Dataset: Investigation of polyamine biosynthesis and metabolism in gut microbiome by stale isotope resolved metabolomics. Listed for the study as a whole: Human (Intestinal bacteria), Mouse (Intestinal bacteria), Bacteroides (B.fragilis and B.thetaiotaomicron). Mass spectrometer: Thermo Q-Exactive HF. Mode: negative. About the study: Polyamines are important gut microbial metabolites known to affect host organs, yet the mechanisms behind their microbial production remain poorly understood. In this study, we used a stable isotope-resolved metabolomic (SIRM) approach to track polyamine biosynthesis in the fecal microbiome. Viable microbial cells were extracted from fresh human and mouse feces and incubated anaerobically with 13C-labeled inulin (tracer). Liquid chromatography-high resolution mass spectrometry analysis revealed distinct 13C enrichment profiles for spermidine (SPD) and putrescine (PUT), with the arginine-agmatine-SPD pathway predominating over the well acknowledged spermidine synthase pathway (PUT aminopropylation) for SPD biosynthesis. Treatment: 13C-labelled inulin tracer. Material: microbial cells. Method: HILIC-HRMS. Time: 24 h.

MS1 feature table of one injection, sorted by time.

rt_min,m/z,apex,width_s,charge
10.54,129.017,2.9e6,3,-
10.56,73.027,8.0e5,4,-
10.56,118.020,7.8e5,4,-
10.58,61.995,8.5e5,2,-
10.60,129.017,2.7e6,3,-
10.61,147.027,1.0e7,3,-
10.61,117.017,6.1e6,3,-
10.61,91.020,5.7e6,4,-
10.61,101.058,2.8e6,2,-
10.61,68.994,2.2e6,4,-
10.61,84.007,9.0e5,4,-
10.61,87.043,9.0e5,7,-
10.61,93.032,9.0e5,7,-
10.61,59.012,8.9e5,5,1
10.61,121.027,7.5e5,2,-
10.63,61.986,3.8e6,10,-
10.63,167.994,2.4e6,5,-
10.63,145.012,1.1e6,6,1
10.63,122.022,7.1e5,14,-
10.63,112.038,7.0e5,5,-
10.63,233.075,5.0e5,19,-
10.64,282.003,2.0e6,12,-
10.64,193.033,5.6e5,18,-
10.64,101.058,1.7e6,1,1
10.65,117.017,2.6e6,2,-
10.65,121.027,7.3e5,2,-
10.66,65.012,2.7e6,3,-
10.66,145.012,1.4e6,9,-
10.66,165.038,1.3e6,3,-
10.66,59.012,9.2e5,4,-
10.70,65.012,1.6e6,3,-
10.71,101.058,2.8e6,8,-
10.71,87.043,8.4e5,5,-
10.71,93.032,8.0e5,2,-
10.71,121.027,5.7e5,3,-
10.73,61.986,3.5e6,3,-
10.73,167.994,2.0e6,15,-
10.73,61.994,2.0e6,4,-
10.73,94.978,9.6e5,4,-
10.73,121.027,8.2e5,3,-
10.73,59.012,8.2e5,6,-
10.74,68.994,1.3e6,2,-
10.75,93.032,5.2e5,3,-
10.76,60.978,5.7e5,3,-
10.76,273.950,1.4e6,14,1
10.76,143.105,5.8e5,3,-
10.77,68.994,1.2e6,2,-
10.80,61.995,8.6e5,1,-
10.81,59.012,8.3e5,2,-
10.81,65.012,2.3e6,2,-
10.81,145.012,1.1e6,3,-
10.81,143.105,7.9e5,5,1
10.81,93.032,7.3e5,3,1
10.83,91.020,5.7e6,15,-
10.83,101.058,2.9e6,8,-
10.83,68.994,2.3e6,5,-
10.83,94.978,1.0e6,3,-
10.83,87.043,9.5e5,5,-
10.83,59.012,8.6e5,3,-
10.83,144.010,8.2e5,4,-
10.83,84.007,7.2e5,16,-
10.84,346.053,5.0e5,12,1
10.85,133.012,1.2e6,3,-
10.85,65.012,1.8e6,2,-
10.88,65.012,2.3e6,1,-
10.88,115.074,2.1e6,18,-
10.88,61.994,1.8e6,6,-
10.88,144.010,1.2e6,10,-
10.88,94.978,7.8e5,4,-
10.88,93.032,7.6e5,10,-
10.88,103.001,7.3e5,8,1
10.88,100.020,6.7e5,12,-
10.88,61.986,2.1e6,2,-
10.90,65.012,2.0e6,2,-
10.91,59.012,7.7e5,6,1
10.93,143.105,4.9e5,2,-
10.93,136.022,1.3e6,2,1
10.94,68.994,1.7e6,4,-
10.94,134.015,5.2e5,4,-
10.94,115.001,4.7e5,4,-
10.95,61.995,1.0e6,1,-
10.97,136.022,1.9e6,2,-
10.97,115.074,1.3e6,2,-
10.97,248.900,1.2e6,16,-
10.97,68.994,1.5e6,5,-
10.98,115.001,5.7e5,4,-
11.02,134.015,8.0e5,5,-
11.02,183.972,3.1e6,12,1
11.02,263.911,2.1e6,12,-
11.02,322.042,9.1e5,14,-
11.03,136.022,2.4e6,4,-
11.04,96.967,4.8e6,3,-
11.04,78.957,5.9e5,1,-
11.05,167.994,1.4e6,7,-
11.05,115.001,9.3e5,4,-
11.05,59.012,8.8e5,7,-
11.05,143.105,5.9e5,8,-
11.08,96.967,1.3e7,2,-
11.08,136.022,5.2e6,3,1
11.08,65.012,2.3e6,12,-
